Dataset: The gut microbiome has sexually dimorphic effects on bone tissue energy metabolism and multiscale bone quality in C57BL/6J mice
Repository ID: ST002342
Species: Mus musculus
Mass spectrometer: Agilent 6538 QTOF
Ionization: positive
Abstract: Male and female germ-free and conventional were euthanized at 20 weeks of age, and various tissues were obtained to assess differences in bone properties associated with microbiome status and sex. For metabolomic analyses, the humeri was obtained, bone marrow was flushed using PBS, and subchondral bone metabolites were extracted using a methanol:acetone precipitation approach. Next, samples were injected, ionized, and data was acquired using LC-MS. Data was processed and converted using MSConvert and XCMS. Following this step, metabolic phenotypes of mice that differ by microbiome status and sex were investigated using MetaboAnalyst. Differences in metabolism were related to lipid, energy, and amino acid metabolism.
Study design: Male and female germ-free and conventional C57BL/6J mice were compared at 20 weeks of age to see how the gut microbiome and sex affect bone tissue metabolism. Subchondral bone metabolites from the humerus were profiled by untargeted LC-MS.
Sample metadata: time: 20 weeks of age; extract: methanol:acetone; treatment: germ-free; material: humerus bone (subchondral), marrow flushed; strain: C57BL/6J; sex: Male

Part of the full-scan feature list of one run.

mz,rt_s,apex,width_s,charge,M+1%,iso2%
124.342,374,2.4e3,16,-,-,-
114.088,374,2.0e3,45,-,-,-
137.922,375,3.5e3,34,-,-,-
198.125,376,2.7e3,20,-,-,-
546.279,378,3.5e3,8,-,-,-
549.828,378,2.8e3,7,-,-,-
198.121,378,1.8e3,16,-,-,-
413.261,378,1.3e3,11,-,-,-
141.933,379,4.3e3,86,-,-,-
305.154,380,2.4e3,50,-,-,-
106.062,380,1.9e3,10,-,-,-
437.190,380,1.3e3,16,-,-,-
125.154,380,1.3e3,14,-,-,-
164.871,382,1.3e3,12,-,-,-
175.118,386,1.8e3,31,-,-,-
174.952,386,1.7e3,18,-,-,-
166.128,389,4.4e3,91,-,-,-
588.403,389,2.9e3,5,-,-,-
216.918,389,2.0e3,44,-,-,-
1259.929,389,1.5e3,31,-,-,-
133.072,389,1.1e3,15,-,-,-
568.289,390,3.8e3,5,-,-,-
104.954,390,3.2e3,68,-,-,-
124.210,390,2.9e3,12,-,-,-
182.958,390,2.8e3,72,-,-,-
124.330,390,1.8e3,22,-,-,-
143.958,390,1.5e3,18,-,-,-
127.959,393,1.6e3,22,-,-,-
100.998,393,1.6e3,46,-,-,-
210.013,394,1.4e3,7,-,-,-
813.673,395,2.3e3,7,-,-,-
198.121,395,2.2e3,18,-,-,-
141.978,395,1.6e3,26,-,-,-
161.101,395,1.5e3,20,-,-,-
117.976,395,1.4e3,23,-,-,-
143.953,397,2.1e3,29,-,-,-
226.948,399,1.6e3,20,-,-,-
124.415,399,1.5e3,15,-,-,-
120.968,401,4.4e3,22,-,-,-
248.855,401,1.7e3,10,-,-,-
1559.910,401,1.3e3,16,-,-,-
703.569,402,5.0e3,8,-,-,-
139.104,402,4.7e3,30,-,-,-
117.957,402,2.9e3,75,-,-,-
117.987,402,1.7e3,20,-,-,-
128.014,402,1.6e3,10,-,-,-
160.947,403,3.3e3,35,-,-,-
132.928,403,2.6e3,56,-,-,-
151.126,403,2.1e3,16,-,-,-
127.971,403,1.9e3,16,-,-,-
217.103,406,5.0e3,79,-,-,-
126.997,406,4.3e3,49,-,-,-
137.922,406,2.5e3,12,-,-,-
108.910,406,1.6e3,26,-,-,-
213.861,406,1.5e3,7,-,-,-
278.074,408,2.1e3,22,-,-,-
99.998,409,1.3e3,18,-,-,-
109.987,410,1.8e3,15,-,-,-
124.369,410,1.6e3,10,-,-,-
236.830,410,1.3e3,12,-,-,-
570.346,412,3.2e3,8,-,-,-
172.952,412,2.2e3,34,-,-,-
413.261,412,1.6e3,26,-,-,-
566.317,413,3.2e3,8,-,-,-
601.850,414,5.5e3,8,-,-,-
303.643,414,2.7e3,8,-,-,-
240.095,416,3.0e3,12,-,-,-
137.917,416,2.0e3,16,-,-,-
184.070,417,3.6e3,19,-,-,-
542.319,417,2.9e3,7,-,-,-
197.891,418,2.5e3,12,-,-,-
116.970,420,2.8e3,136,-,-,-
131.959,420,2.6e3,14,-,-,-
459.241,421,3.2e3,5,-,-,-
295.188,421,2.3e3,54,-,-,-
162.943,421,2.2e3,14,-,-,-
160.947,423,3.4e3,40,-,-,-
124.256,423,1.8e3,11,-,-,-
148.529,424,4.7e3,8,-,-,-
124.260,424,1.9e3,10,-,-,-
220.860,425,4.0e3,15,-,-,-
129.929,425,2.3e3,23,-,-,-
124.287,425,1.6e3,11,-,-,-
124.311,425,1.5e3,14,-,-,-
149.935,428,2.8e3,97,-,-,-
206.885,428,2.5e3,44,-,-,-
139.100,431,3.9e3,34,-,-,-
124.202,431,1.8e3,5,-,-,-
144.923,432,2.7e3,10,-,-,-
234.880,432,2.2e3,56,-,-,-
111.962,432,1.7e3,8,-,-,-
221.874,433,3.1e3,57,-,-,-
133.964,433,3.1e3,59,-,-,-
305.154,433,1.9e3,7,-,-,-
124.241,433,1.8e3,10,-,-,-
122.141,433,1.8e3,165,-,-,-
124.357,433,1.4e3,11,-,-,-
257.242,435,1.7e3,15,-,-,-
124.210,435,1.6e3,14,-,-,-
243.893,435,1.3e3,8,-,-,-
